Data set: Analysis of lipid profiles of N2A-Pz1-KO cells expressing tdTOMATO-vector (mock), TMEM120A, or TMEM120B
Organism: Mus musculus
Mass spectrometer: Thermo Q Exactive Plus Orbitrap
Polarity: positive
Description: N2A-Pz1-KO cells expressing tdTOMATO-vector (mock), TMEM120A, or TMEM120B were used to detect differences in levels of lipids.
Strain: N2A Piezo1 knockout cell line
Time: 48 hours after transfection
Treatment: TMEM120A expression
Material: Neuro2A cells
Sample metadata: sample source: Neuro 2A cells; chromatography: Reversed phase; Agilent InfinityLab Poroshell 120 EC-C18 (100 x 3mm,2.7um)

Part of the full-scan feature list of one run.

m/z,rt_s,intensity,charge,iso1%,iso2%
385.3305,733,1.3e5,-,-,-
470.3829,733,1.2e5,-,-,-
393.3695,733,1.2e5,-,-,-
523.2989,733,1.1e5,-,-,-
409.2366,733,1.1e5,-,-,-
357.2756,733,1.0e5,-,-,-
780.5738,733,9.7e4,-,-,-
596.5602,733,9.0e4,-,-,-
747.5158,734,3.4e5,1,43,-
387.3461,734,2.6e5,-,-,-
371.3511,734,1.9e5,-,-,-
370.3864,734,1.6e5,-,-,-
509.3956,734,1.3e5,1,44,-
858.2777,734,1.3e5,-,-,-
928.5742,734,1.3e5,1,56,-
304.2604,734,1.0e5,-,-,-
810.5132,734,9.5e4,-,-,-
357.3833,734,2.2e5,1,20,-
854.5373,734,1.8e5,1,54,-
812.5411,734,1.7e5,-,-,-
386.3621,734,1.3e5,-,-,-
778.5219,734,1.3e5,-,-,-
407.3124,734,1.2e5,-,-,-
365.3018,736,7.7e5,-,-,-
826.5425,736,3.3e5,1,53,-
365.1352,736,2.3e5,1,30,-
376.2968,736,2.2e5,-,-,-
352.3203,736,2.1e5,-,-,-
474.3781,736,1.6e5,-,-,-
437.2866,736,1.3e5,-,-,-
818.5896,736,1.1e5,-,-,-
677.4933,736,2.5e5,-,-,-
758.2844,736,2.4e5,-,-,-
544.4563,736,2.4e5,-,-,-
720.2328,736,1.9e5,1,29,-
340.3560,736,1.7e5,-,-,-
831.4977,736,1.6e5,-,-,-
377.3012,736,1.3e5,-,-,-
411.2448,736,1.2e5,-,-,-
536.4431,736,9.8e4,-,-,-
748.5472,737,6.9e5,1,55,10
375.1559,737,3.4e5,-,-,-
420.4038,737,3.0e5,1,27,-
576.4825,737,2.4e5,-,-,-
770.5291,737,1.8e5,1,47,-
367.3563,737,1.8e5,-,-,-
526.4612,737,1.7e5,-,-,-
372.3464,737,1.1e5,-,-,-
363.2859,737,1.1e5,-,-,-
385.2729,737,1.0e5,-,-,-
712.5116,737,1.0e5,-,-,-
390.3207,737,9.0e4,-,-,-
934.6387,737,7.0e5,1,60,26
363.3078,737,5.3e5,-,-,-
367.2601,737,3.4e5,-,-,-
383.3148,737,2.2e5,1,29,-
337.1042,737,1.9e5,-,-,-
793.3228,737,1.5e5,-,-,-
548.4642,737,1.3e5,-,-,-
355.3200,738,1.7e5,-,-,-
676.2065,738,1.1e5,-,-,-
840.5609,738,1.1e5,-,-,-
545.4596,738,1.1e5,-,-,-
530.4408,738,5.4e5,-,-,-
494.4559,738,2.6e5,1,44,-
345.2781,738,1.7e5,-,-,-
618.4718,738,1.6e5,1,39,-
384.3828,738,1.3e5,-,-,-
939.5940,738,1.2e5,1,59,-
390.3355,738,9.7e4,-,-,-
838.5577,739,6.6e5,-,-,-
368.3515,739,2.1e5,-,-,-
452.4092,739,1.6e5,-,-,-
467.3723,739,1.3e5,-,-,-
904.5503,739,1.2e5,-,-,-
698.1885,739,1.1e5,-,-,-
896.2549,739,2.1e5,-,-,-
560.4513,739,1.5e5,1,34,-
368.2635,739,1.3e5,-,-,-
516.4251,740,1.6e5,1,32,-
549.4869,740,5.6e5,1,40,-
839.5611,740,3.3e5,-,-,-
566.4536,740,2.5e5,-,-,-
739.5302,740,2.4e5,-,-,-
843.5132,741,2.5e5,-,-,-
531.4442,741,2.0e5,-,-,-
821.5310,741,1.6e5,1,58,-
379.3175,741,3.5e5,1,22,-
430.3884,741,2.8e5,-,-,-
508.5808,741,1.7e5,1,44,-
413.4458,741,1.6e5,-,-,-
435.3437,741,1.4e5,-,-,-
516.4037,741,1.3e5,-,-,-
510.4873,741,1.2e5,-,-,-
480.4403,741,1.2e5,-,-,-
566.4408,741,1.2e5,-,-,-
874.2730,742,7.3e5,1,34,-
900.5582,742,2.1e5,1,55,-
756.4773,742,2.1e5,1,47,-
919.3307,742,1.1e5,-,-,-
378.3359,742,9.1e4,-,-,-
355.2575,742,2.1e5,-,-,-
743.4821,742,2.0e5,-,-,-
844.5166,742,1.3e5,-,-,-
814.5586,742,1.1e5,1,55,-
791.3060,743,6.6e5,-,-,-
738.5269,743,5.0e5,-,-,-
376.3778,743,2.2e5,-,-,-
413.3618,743,1.2e5,-,-,-
664.5864,743,1.2e5,-,-,-
952.5740,743,1.1e5,-,-,-
427.4614,743,1.0e5,-,-,-
442.3001,743,6.3e5,1,20,-
857.5135,743,5.6e5,1,40,-
835.5313,743,5.4e5,-,-,-
859.5325,743,4.3e5,-,-,-
735.4989,743,4.0e5,1,16,-
477.3680,743,1.0e5,-,-,-
409.3091,743,1.0e5,-,-,-
575.5025,744,8.9e5,-,-,-
339.3251,744,5.6e5,1,26,-
599.5024,744,5.4e5,1,40,10
881.5137,744,4.4e5,1,48,-
854.5646,744,1.9e5,-,-,-
359.3512,744,1.5e5,-,-,-
795.5135,744,1.4e5,1,50,-
694.4227,744,1.4e5,-,-,-
642.4353,744,1.3e5,-,-,-
381.3330,744,1.1e5,-,-,-
903.4957,744,1.0e5,1,56,-
704.9122,744,9.1e4,-,-,-
803.5214,744,2.0e5,-,-,-
410.3173,745,3.8e5,-,-,-
373.3781,745,2.4e5,-,-,-
703.9090,745,2.2e5,2,84,-
853.5614,745,6.2e5,-,-,-
411.3257,745,2.2e5,1,41,-
860.5357,745,2.0e5,-,-,-
879.4953,745,1.2e5,-,-,-
576.5059,746,3.9e5,-,-,-
714.9000,746,1.5e5,2,64,-
388.3524,746,1.4e5,-,-,-
330.3271,747,3.6e5,-,-,-
848.6055,747,2.1e5,1,31,-
428.3515,747,2.9e5,1,32,-
830.5754,747,2.7e5,1,48,-
773.5323,747,1.3e5,-,-,-
884.5747,747,9.6e4,-,-,-
338.3047,748,8.0e5,1,25,-
961.3775,748,1.6e5,-,-,-
655.6336,748,9.1e4,-,-,-
523.4712,748,4.6e5,-,-,-
847.6021,748,4.5e5,-,-,-
313.2730,748,3.4e5,1,26,-
809.5144,748,2.7e5,-,-,-
643.4292,748,2.3e5,1,33,-
450.3570,748,2.0e5,-,-,-
717.5527,748,1.6e5,-,-,-
466.3794,748,9.1e4,-,-,-
702.5057,749,3.7e5,1,47,-
782.4925,749,1.7e5,-,-,-
927.5771,749,1.6e5,-,-,-
712.6072,749,1.6e5,1,46,-
602.4982,749,1.4e5,-,-,-
762.5642,749,1.2e5,-,-,-
343.2599,749,1.1e5,-,-,-
610.5758,749,8.5e5,1,43,9
760.5110,749,8.0e5,1,43,11
1181.7503,749,2.3e5,1,64,31
723.5160,749,1.0e5,-,-,-
649.5179,749,9.6e4,-,-,-
626.5213,750,6.3e5,1,23,-
602.3696,750,1.9e5,2,65,-
929.5110,750,1.9e5,1,58,-
478.3672,750,8.4e5,1,40,-
808.5107,750,4.4e5,-,-,-
591.3786,750,3.8e5,2,72,-
621.4480,750,9.8e4,-,-,-
697.5240,751,3.7e5,-,-,-
926.5737,751,2.9e5,-,-,-
792.3093,751,2.1e5,-,-,-
784.5109,751,3.3e5,-,-,-
524.4747,751,1.7e5,-,-,-
592.3817,751,1.0e5,-,-,-
354.3723,751,9.5e4,-,-,-
882.5685,752,6.2e5,1,57,-
493.4073,752,3.4e5,-,-,-
890.6548,752,1.5e5,1,56,-
706.4273,752,3.4e5,-,-,-
536.5028,752,2.6e5,1,43,-
445.3667,752,2.3e5,-,-,-
698.5273,752,1.8e5,-,-,-
572.5528,752,1.4e5,-,-,-
626.2144,752,1.3e5,-,-,-
355.3351,752,1.2e5,-,-,-
834.5266,753,3.9e5,-,-,-
751.5384,753,1.1e5,-,-,-
791.5610,753,3.4e5,-,-,-
772.5168,753,2.0e5,-,-,-
722.4948,753,2.0e5,-,-,-
